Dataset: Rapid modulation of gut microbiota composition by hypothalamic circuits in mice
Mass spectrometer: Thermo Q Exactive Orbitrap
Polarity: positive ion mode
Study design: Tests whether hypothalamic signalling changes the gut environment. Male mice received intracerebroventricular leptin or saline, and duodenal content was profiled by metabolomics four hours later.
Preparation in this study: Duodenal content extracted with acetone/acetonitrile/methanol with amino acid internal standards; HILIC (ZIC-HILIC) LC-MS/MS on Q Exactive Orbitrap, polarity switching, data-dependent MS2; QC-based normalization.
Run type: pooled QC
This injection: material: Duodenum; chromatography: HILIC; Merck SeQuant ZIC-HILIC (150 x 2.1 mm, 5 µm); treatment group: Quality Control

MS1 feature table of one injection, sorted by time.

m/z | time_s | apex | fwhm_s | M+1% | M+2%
193.1335 | 323 | 3.8e4 | 58 | - | -
438.3208 | 326 | 8.4e5 | 13 | 26 | -
442.3157 | 326 | 4.8e5 | 10 | - | -
170.1174 | 326 | 4.4e5 | 42 | 10 | -
240.1954 | 326 | 3.1e5 | 13 | - | -
163.1228 | 326 | 9.2e4 | 29 | - | -
253.0926 | 326 | 9.0e4 | 13 | - | -
358.2703 | 326 | 8.4e4 | 16 | - | -
345.1299 | 326 | 7.5e4 | 16 | - | -
220.0999 | 326 | 6.9e4 | 36 | - | -
178.1225 | 326 | 5.5e4 | 36 | - | -
128.1432 | 326 | 5.1e4 | 46 | - | -
202.1800 | 326 | 4.9e4 | 16 | - | -
210.1488 | 326 | 4.0e4 | 16 | - | -
866.6246 | 326 | 3.9e4 | 23 | - | -
414.2844 | 329 | 8.5e5 | 10 | - | -
382.2581 | 329 | 7.4e5 | 10 | - | -
340.2477 | 329 | 5.4e5 | 16 | - | -
416.3003 | 329 | 4.1e5 | 10 | - | -
330.2633 | 329 | 3.9e5 | 13 | - | -
328.2477 | 329 | 3.5e5 | 13 | - | -
224.1278 | 329 | 2.4e5 | 16 | - | -
414.3215 | 329 | 1.5e5 | 20 | - | -
436.3053 | 329 | 1.3e5 | 13 | - | -
159.1239 | 329 | 1.1e5 | 26 | - | -
235.1438 | 329 | 1.1e5 | 10 | - | -
570.3240 | 329 | 6.1e4 | 13 | - | -
470.2599 | 329 | 5.8e4 | 16 | - | -
230.1173 | 329 | 5.1e4 | 20 | - | -
245.1856 | 332 | 9.6e5 | 13 | 12 | -
162.1024 | 332 | 6.5e5 | 20 | 11 | -
398.2897 | 332 | 3.0e5 | 20 | - | -
440.3367 | 332 | 2.9e5 | 33 | 21 | -
154.1225 | 332 | 2.7e5 | 10 | - | -
204.1130 | 332 | 2.2e5 | 20 | - | -
142.0862 | 332 | 1.6e5 | 13 | - | -
442.3522 | 332 | 1.5e5 | 23 | - | -
137.1072 | 332 | 1.4e5 | 33 | - | -
188.1280 | 332 | 7.9e4 | 20 | - | -
216.1956 | 332 | 6.1e4 | 20 | - | -
228.1956 | 332 | 5.5e4 | 33 | - | -
184.1080 | 332 | 4.0e4 | 36 | - | -
412.3053 | 336 | 6.6e5 | 13 | 24 | -
114.0913 | 336 | 4.6e5 | 49 | 7 | -
87.0440 | 336 | 3.3e5 | 10 | - | -
147.1147 | 336 | 3.2e5 | 10 | - | -
300.2164 | 336 | 2.3e5 | 13 | - | -
299.2325 | 336 | 2.3e5 | 13 | - | -
256.1902 | 336 | 1.7e5 | 10 | - | -
472.2764 | 336 | 1.3e5 | 13 | - | -
444.3682 | 336 | 1.3e5 | 13 | - | -
402.2120 | 336 | 1.0e5 | 13 | - | -
358.2581 | 336 | 9.5e4 | 13 | - | -
201.1676 | 336 | 9.1e4 | 46 | - | -
326.2320 | 336 | 8.4e4 | 13 | - | -
106.0525 | 336 | 7.3e4 | 95 | - | -
158.1538 | 336 | 6.5e4 | 16 | - | -
210.0915 | 336 | 5.7e4 | 33 | - | -
111.0916 | 336 | 5.6e4 | 72 | - | -
132.0113 | 336 | 4.4e4 | 23 | - | -
769.3635 | 336 | 4.4e4 | 16 | - | -
463.2693 | 336 | 4.1e4 | 26 | - | -
371.2284 | 336 | 4.0e4 | 13 | - | -
386.2895 | 339 | 1.1e6 | 16 | 21 | -
498.3241 | 339 | 1.1e6 | 16 | 30 | -
60.0446 | 339 | 4.0e5 | 29 | - | -
302.2321 | 339 | 2.9e5 | 16 | - | -
410.2896 | 339 | 2.6e5 | 20 | - | -
312.2164 | 339 | 2.3e5 | 20 | - | -
139.1116 | 339 | 1.1e5 | 16 | - | -
152.0705 | 339 | 1.0e5 | 16 | - | -
515.3521 | 339 | 7.1e4 | 13 | - | -
219.0973 | 339 | 5.8e4 | 13 | - | -
484.3635 | 339 | 5.6e4 | 13 | - | -
209.1282 | 339 | 5.1e4 | 32 | - | -
208.1192 | 339 | 4.9e4 | 160 | - | -
147.9836 | 339 | 4.5e4 | 72 | - | -
223.1439 | 339 | 4.1e4 | 20 | - | -
550.3509 | 339 | 3.9e4 | 26 | - | -
186.1487 | 339 | 3.8e4 | 29 | - | -
480.2772 | 342 | 1.1e6 | 45 | - | -
498.2880 | 342 | 8.4e5 | 45 | - | -
384.2739 | 342 | 5.4e5 | 29 | 19 | -
450.2845 | 342 | 3.2e5 | 13 | - | -
158.1175 | 342 | 3.0e5 | 13 | - | -
458.3475 | 342 | 2.8e5 | 13 | 30 | -
271.0921 | 342 | 1.7e5 | 13 | - | -
357.2129 | 342 | 1.4e5 | 29 | - | -
277.1576 | 342 | 1.4e5 | 13 | - | -
388.2687 | 342 | 7.6e4 | 13 | - | -
370.2580 | 342 | 7.4e4 | 13 | - | -
196.1331 | 342 | 6.0e4 | 16 | - | -
387.2232 | 342 | 5.2e4 | 26 | - | -
169.1333 | 342 | 5.1e4 | 52 | - | -
179.1177 | 342 | 4.0e4 | 85 | - | -
519.2970 | 342 | 3.9e4 | 42 | - | -
102.1277 | 345 | 1.5e6 | 13 | - | -
86.0963 | 345 | 1.3e5 | 143 | - | -
534.3446 | 345 | 8.7e4 | 13 | - | -
842.6253 | 345 | 7.9e4 | 16 | 54 | -
181.1333 | 345 | 7.2e4 | 91 | - | -
478.3155 | 345 | 6.1e4 | 26 | - | -
228.1593 | 345 | 6.1e4 | 23 | - | -
126.0208 | 345 | 3.8e4 | 45 | - | -
190.0973 | 349 | 4.9e5 | 13 | - | -
206.0480 | 349 | 4.9e5 | 19 | - | -
114.1277 | 349 | 3.9e5 | 16 | - | -
492.1858 | 349 | 3.3e5 | 13 | - | -
410.1044 | 349 | 2.9e5 | 16 | - | -
533.3670 | 349 | 1.8e5 | 39 | 28 | -
208.1542 | 349 | 1.7e5 | 16 | - | -
462.2658 | 349 | 1.2e5 | 52 | - | -
251.0693 | 349 | 9.0e4 | 10 | - | -
116.1068 | 349 | 5.8e4 | 36 | - | -
497.2240 | 349 | 5.2e4 | 13 | - | -
288.2165 | 352 | 1.0e6 | 23 | 16 | -
174.1488 | 352 | 4.6e5 | 13 | - | -
176.1280 | 352 | 4.2e5 | 13 | - | -
156.1382 | 352 | 3.6e5 | 13 | - | -
190.0497 | 352 | 2.4e5 | 13 | - | -
264.1590 | 352 | 2.2e5 | 13 | - | -
499.2913 | 352 | 2.2e5 | 49 | - | -
150.0582 | 352 | 1.1e5 | 59 | - | -
260.1238 | 352 | 4.7e4 | 13 | - | -
206.1175 | 352 | 4.7e4 | 13 | - | -
537.3265 | 352 | 4.6e4 | 36 | - | -
593.3332 | 355 | 3.2e5 | 13 | 32 | -
771.3796 | 355 | 7.0e4 | 23 | - | -
143.1179 | 355 | 4.6e4 | 69 | - | -
71.0856 | 358 | 2.7e5 | 10 | - | -
89.1090 | 358 | 2.4e5 | 10 | - | -
124.0869 | 358 | 1.3e5 | 13 | - | -
591.3165 | 358 | 7.4e4 | 10 | - | -
112.1120 | 358 | 7.1e4 | 29 | - | -
328.3205 | 362 | 1.0e6 | 20 | 20 | -
519.3098 | 362 | 2.6e5 | 10 | - | -
125.1073 | 362 | 9.3e4 | 19 | - | -
654.3812 | 362 | 8.0e4 | 16 | - | -
310.3099 | 362 | 5.6e4 | 16 | - | -
496.2721 | 365 | 6.4e5 | 13 | - | -
506.2779 | 365 | 6.3e5 | 13 | - | -
72.0808 | 365 | 2.9e5 | 16 | - | -
409.3138 | 365 | 5.4e4 | 26 | - | -
529.2941 | 368 | 5.9e5 | 13 | - | -
149.1073 | 368 | 1.5e5 | 23 | - | -
144.1382 | 371 | 1.9e6 | 10 | 8 | -
282.2787 | 371 | 9.7e5 | 13 | - | -
430.3159 | 371 | 9.3e5 | 23 | 24 | -
142.1226 | 371 | 8.0e5 | 20 | 8 | -
137.0457 | 371 | 7.8e5 | 23 | - | -
82.0481 | 371 | 6.4e5 | 49 | - | -
456.3315 | 371 | 6.2e5 | 36 | 31 | 5
298.2736 | 371 | 6.2e5 | 16 | 19 | -
60.0446 | 371 | 5.9e5 | 23 | - | -
200.1643 | 371 | 4.6e5 | 13 | - | -
79.0291 | 371 | 4.0e5 | 43 | - | -
205.0817 | 371 | 3.3e5 | 13 | - | -
149.1487 | 371 | 3.3e5 | 13 | - | -
67.0418 | 371 | 2.9e5 | 36 | - | -
180.1017 | 371 | 2.8e5 | 16 | - | -
330.2381 | 371 | 1.8e5 | 10 | - | -
471.3536 | 371 | 1.6e5 | 13 | - | -
329.1812 | 371 | 1.3e5 | 16 | - | -
145.1083 | 371 | 1.0e5 | 20 | - | -
92.0020 | 371 | 1.0e5 | 23 | - | -
280.2632 | 371 | 9.7e4 | 16 | - | -
81.0476 | 371 | 9.1e4 | 26 | - | -
322.1755 | 371 | 6.3e4 | 16 | - | -
316.3205 | 371 | 5.3e4 | 16 | - | -
690.5064 | 371 | 4.5e4 | 13 | - | -
105.9534 | 371 | 4.2e4 | 26 | - | -
761.3014 | 375 | 5.4e5 | 10 | - | -
286.2736 | 375 | 5.0e5 | 20 | - | -
263.1421 | 375 | 3.3e5 | 16 | - | -
249.1077 | 375 | 2.4e5 | 10 | - | -
574.3130 | 375 | 1.8e5 | 13 | - | -
213.1232 | 375 | 1.3e5 | 23 | - | -
550.3512 | 375 | 1.2e5 | 16 | - | -
103.9552 | 375 | 7.8e4 | 20 | - | -
212.1491 | 375 | 6.6e4 | 26 | - | -
207.0514 | 375 | 4.4e4 | 23 | - | -
126.0913 | 375 | 4.3e4 | 75 | - | -
358.2583 | 378 | 6.5e5 | 16 | 23 | -
286.2009 | 378 | 2.0e5 | 20 | - | -
70.0652 | 378 | 1.2e5 | 20 | - | -
248.1313 | 378 | 9.6e4 | 13 | - | -
274.2009 | 381 | 6.7e5 | 13 | - | -
230.1749 | 381 | 5.1e5 | 13 | - | -
142.0862 | 381 | 4.7e5 | 20 | - | -
454.3161 | 381 | 4.1e5 | 16 | 31 | -
302.2144 | 381 | 3.8e5 | 13 | - | -
83.0394 | 381 | 2.4e5 | 36 | - | -
350.2069 | 381 | 1.5e5 | 17 | - | -
172.1331 | 381 | 1.3e5 | 17 | - | -
246.1598 | 381 | 8.8e4 | 17 | - | -
181.1334 | 381 | 8.5e4 | 23 | - | -
476.3035 | 381 | 8.3e4 | 30 | - | -
264.1704 | 381 | 6.8e4 | 13 | - | -
146.0964 | 385 | 1.5e6 | 13 | - | -
164.0738 | 385 | 1.2e6 | 13 | - | -
166.0723 | 385 | 1.2e6 | 13 | - | -
218.1134 | 385 | 7.1e5 | 13 | - | -
398.2897 | 385 | 6.2e5 | 10 | - | -
74.0600 | 385 | 4.2e5 | 20 | - | -
363.1328 | 385 | 3.7e5 | 13 | - | -
201.1233 | 385 | 3.3e5 | 13 | - | -
201.0869 | 385 | 2.8e5 | 13 | - | -
118.0651 | 385 | 2.4e5 | 13 | - | -
416.3367 | 385 | 2.3e5 | 13 | - | -
272.2581 | 385 | 2.2e5 | 10 | - | -
165.1022 | 385 | 1.8e5 | 16 | - | -
84.0442 | 385 | 1.3e5 | 46 | - | -
144.0807 | 385 | 1.0e5 | 10 | - | -
696.4154 | 385 | 9.9e4 | 20 | - | -
135.0916 | 385 | 5.1e4 | 16 | - | -
342.2382 | 385 | 3.8e4 | 33 | - | -
776.5578 | 388 | 1.4e6 | 17 | 44 | -
302.3049 | 388 | 9.0e5 | 13 | 19 | -
300.1990 | 388 | 4.1e5 | 13 | - | -
774.5422 | 388 | 3.5e5 | 13 | 52 | -
470.3839 | 388 | 2.4e5 | 10 | - | -
184.0637 | 388 | 1.7e5 | 17 | - | -
804.5897 | 388 | 1.4e5 | 13 | 53 | -
185.1648 | 388 | 4.2e4 | 13 | - | -
752.5578 | 391 | 1.6e6 | 13 | 49 | -
442.3523 | 391 | 1.1e6 | 13 | 23 | -
400.2689 | 391 | 1.1e6 | 13 | - | -
60.0447 | 391 | 8.3e5 | 20 | - | -
224.0949 | 391 | 4.5e5 | 17 | - | -
302.1958 | 391 | 4.5e5 | 13 | - | -
780.5871 | 391 | 3.0e5 | 20 | 38 | -
359.1919 | 391 | 1.7e5 | 13 | - | -
438.3209 | 391 | 1.6e5 | 13 | - | -
83.0552 | 391 | 1.6e5 | 20 | - | -
412.2688 | 391 | 1.5e5 | 16 | - | -
288.2894 | 391 | 9.0e4 | 20 | - | -
61.0286 | 391 | 8.9e4 | 33 | - | -
344.2428 | 391 | 8.1e4 | 13 | - | -
126.0212 | 391 | 4.8e4 | 30 | - | -
358.2694 | 394 | 1.6e6 | 13 | 20 | -
440.3366 | 394 | 1.1e6 | 13 | 25 | -
83.0576 | 394 | 8.0e5 | 20 | - | -
444.3682 | 394 | 6.6e5 | 17 | 31 | -
790.5369 | 394 | 6.2e5 | 13 | 46 | -
778.5717 | 394 | 5.3e5 | 20 | 55 | -
83.0804 | 394 | 4.3e5 | 30 | - | -
83.0566 | 394 | 3.1e5 | 36 | - | -
258.1697 | 394 | 1.1e5 | 23 | - | -
216.1592 | 394 | 1.0e5 | 10 | - | -
806.6029 | 394 | 9.5e4 | 17 | 41 | -
547.3407 | 394 | 9.4e4 | 13 | - | -
302.2068 | 394 | 4.0e4 | 13 | - | -
764.5218 | 398 | 1.9e6 | 13 | 52 | -
766.5369 | 398 | 1.6e6 | 13 | 48 | -
754.5362 | 398 | 1.2e5 | 13 | - | -
782.5673 | 398 | 1.0e5 | 13 | - | -
398.2534 | 398 | 6.3e4 | 20 | - | -
489.3071 | 398 | 5.2e4 | 29 | - | -
416.3365 | 401 | 7.4e5 | 17 | 29 | -
298.1141 | 401 | 4.9e5 | 10 | - | -
754.5706 | 401 | 4.8e5 | 17 | 47 | -
700.5268 | 401 | 4.6e5 | 13 | - | -
728.5574 | 401 | 3.1e5 | 13 | 34 | -
782.6030 | 401 | 1.8e5 | 17 | 48 | -
796.5836 | 401 | 1.6e5 | 17 | 67 | -
414.3210 | 401 | 1.5e5 | 20 | 27 | -
738.5061 | 401 | 1.1e5 | 13 | - | -
316.2228 | 401 | 1.0e5 | 13 | - | -
83.0400 | 404 | 4.4e5 | 30 | - | -
160.1331 | 404 | 4.3e5 | 23 | 11 | -
412.3059 | 404 | 9.8e4 | 16 | - | -
82.7269 | 408 | 4.9e5 | 13 | - | -
730.5366 | 408 | 3.0e5 | 10 | - | -
455.3219 | 408 | 2.0e5 | 32 | 26 | -
758.5682 | 408 | 1.7e5 | 16 | 50 | -
101.0709 | 408 | 1.7e5 | 105 | - | -
730.5722 | 408 | 1.1e5 | 16 | - | -
702.5397 | 408 | 1.1e5 | 16 | - | -
61.0286 | 408 | 9.8e4 | 13 | - | -
83.0740 | 408 | 5.7e4 | 20 | - | -
144.9821 | 411 | 7.9e5 | 26 | - | -
384.2737 | 411 | 3.3e5 | 13 | - | -
386.2895 | 411 | 2.7e5 | 16 | 28 | -
170.0810 | 411 | 2.2e5 | 20 | - | -
534.3452 | 411 | 1.6e5 | 33 | - | -
532.9920 | 411 | 7.2e4 | 29 | - | -
167.0563 | 411 | 5.5e4 | 88 | - | -
536.3239 | 414 | 6.8e5 | 29 | 20 | -
772.5838 | 414 | 5.1e5 | 13 | 42 | -
388.3054 | 414 | 4.7e5 | 10 | - | -
392.2541 | 414 | 3.2e5 | 10 | - | -
133.3296 | 414 | 2.0e5 | 29 | - | -
443.3229 | 414 | 1.9e5 | 13 | 40 | -
372.2374 | 414 | 1.6e5 | 29 | - | -
852.5586 | 414 | 1.6e5 | 13 | - | -
316.2116 | 414 | 1.4e5 | 10 | - | -
216.1594 | 414 | 9.5e4 | 13 | - | -
244.1539 | 414 | 7.2e4 | 13 | - | -
226.6582 | 414 | 6.5e4 | 26 | - | -
129.0730 | 414 | 3.9e4 | 19 | - | -
279.1700 | 417 | 1.5e6 | 13 | 15 | -
128.1069 | 417 | 8.6e5 | 10 | 10 | -
462.2667 | 417 | 8.2e5 | 26 | 26 | 7
83.0408 | 417 | 3.9e5 | 16 | - | -
174.1236 | 417 | 3.3e5 | 19 | - | -
516.3305 | 417 | 8.9e4 | 16 | - | -
400.2689 | 417 | 6.2e4 | 13 | - | -
533.4027 | 417 | 6.1e4 | 26 | - | -
83.0748 | 417 | 5.0e4 | 55 | - | -
87.0552 | 417 | 4.0e4 | 69 | - | -
83.0579 | 421 | 8.4e5 | 32 | - | -
533.3675 | 421 | 4.8e5 | 29 | 30 | -
61.0285 | 421 | 1.1e5 | 13 | - | -
516.3386 | 421 | 9.5e4 | 26 | - | -
533.3413 | 424 | 6.1e5 | 10 | - | -
481.2811 | 424 | 3.9e5 | 22 | - | -
533.3585 | 424 | 3.9e5 | 22 | 36 | -
344.2063 | 424 | 3.6e5 | 10 | - | -
533.3795 | 424 | 2.1e5 | 29 | - | -
531.3097 | 427 | 1.1e6 | 13 | 29 | -
187.1229 | 427 | 5.1e5 | 10 | - | -
203.1389 | 427 | 3.8e5 | 23 | - | -
550.3505 | 427 | 2.7e5 | 13 | - | -
514.2824 | 427 | 1.2e5 | 19 | - | -
158.0964 | 427 | 9.8e4 | 16 | - | -
342.2382 | 430 | 1.3e6 | 16 | 18 | -
60.0446 | 430 | 1.1e6 | 46 | - | -
441.3066 | 430 | 9.6e5 | 13 | 26 | -
549.3201 | 430 | 9.5e5 | 16 | - | -
82.0481 | 430 | 6.8e5 | 39 | - | -
475.2913 | 430 | 6.3e5 | 13 | - | -
374.2533 | 430 | 6.1e5 | 13 | - | -
416.3001 | 430 | 3.7e5 | 13 | - | -
247.1650 | 430 | 3.1e5 | 13 | - | -
70.0652 | 430 | 2.7e5 | 16 | - | -
202.1436 | 430 | 2.4e5 | 13 | - | -
173.0920 | 430 | 1.7e5 | 33 | - | -
330.2279 | 430 | 1.2e5 | 16 | - | -
344.2274 | 430 | 1.1e5 | 59 | - | -
369.3510 | 430 | 9.8e4 | 65 | - | -
171.0763 | 430 | 7.0e4 | 91 | - | -
154.0610 | 430 | 7.0e4 | 52 | - | -
140.0706 | 430 | 5.0e4 | 23 | - | -
192.1594 | 430 | 4.7e4 | 29 | - | -
378.2382 | 434 | 1.7e6 | 13 | - | -
304.2114 | 434 | 1.2e6 | 13 | 15 | -
118.1225 | 434 | 1.1e6 | 13 | - | -
88.0756 | 434 | 1.0e6 | 26 | - | -
220.1079 | 434 | 1.0e6 | 13 | - | -
235.1109 | 434 | 8.4e5 | 13 | - | -
130.0499 | 434 | 5.4e5 | 62 | - | -
83.0803 | 434 | 4.7e5 | 20 | - | -
376.2246 | 434 | 4.6e5 | 23 | - | -
113.0345 | 434 | 4.2e5 | 30 | - | -
174.1488 | 434 | 4.0e5 | 13 | - | -
230.1384 | 434 | 3.4e5 | 20 | - | -
170.0811 | 434 | 3.3e5 | 23 | - | -
270.1332 | 434 | 3.0e5 | 26 | - | -
99.0916 | 434 | 2.9e5 | 10 | - | -
342.1905 | 434 | 2.4e5 | 13 | - | -
132.0655 | 434 | 1.7e5 | 13 | - | -
195.1227 | 434 | 1.7e5 | 62 | - | -
62.0369 | 434 | 1.7e5 | 13 | - | -
174.1124 | 434 | 1.6e5 | 20 | - | -
115.0502 | 434 | 1.6e5 | 26 | - | -
61.0287 | 434 | 1.5e5 | 62 | - | -
388.2535 | 434 | 1.0e5 | 62 | - | -
346.2331 | 434 | 9.1e4 | 20 | - | -
135.0916 | 434 | 9.0e4 | 26 | - | -
263.1385 | 434 | 8.8e4 | 23 | - | -
185.1647 | 434 | 8.5e4 | 19 | - | -
153.1022 | 434 | 7.7e4 | 42 | - | -
146.0811 | 434 | 6.9e4 | 33 | - | -
256.1753 | 434 | 6.7e4 | 62 | - | -
121.0648 | 434 | 6.1e4 | 29 | - | -
294.2271 | 434 | 5.4e4 | 26 | - | -
302.2061 | 434 | 4.8e4 | 13 | - | -
83.0578 | 437 | 1.3e6 | 49 | - | -
302.1959 | 437 | 6.3e5 | 16 | - | -
836.5423 | 437 | 5.2e5 | 10 | 45 | -
429.3068 | 437 | 3.8e5 | 16 | - | -
346.3313 | 437 | 3.7e5 | 13 | - | -
187.1077 | 437 | 2.6e5 | 13 | - | -
410.2099 | 437 | 2.3e5 | 13 | - | -
540.3753 | 437 | 1.8e5 | 26 | - | -
461.2783 | 437 | 1.5e5 | 16 | - | -
515.2831 | 437 | 1.2e5 | 13 | - | -
152.0497 | 437 | 1.2e5 | 30 | - | -
572.3433 | 437 | 1.0e5 | 13 | - | -
169.1334 | 437 | 9.2e4 | 16 | - | -
92.0368 | 437 | 5.7e4 | 16 | - | -
152.0705 | 440 | 6.6e5 | 13 | - | -
72.0808 | 440 | 5.3e5 | 46 | - | -
812.5432 | 440 | 4.8e5 | 13 | - | -
151.0865 | 440 | 4.6e5 | 13 | - | -
159.0651 | 440 | 3.9e5 | 10 | - | -
85.0276 | 440 | 2.2e5 | 20 | - | -
85.0671 | 440 | 1.7e5 | 118 | - | -
528.3749 | 440 | 1.4e5 | 20 | - | -
226.1184 | 440 | 1.1e5 | 52 | - | -
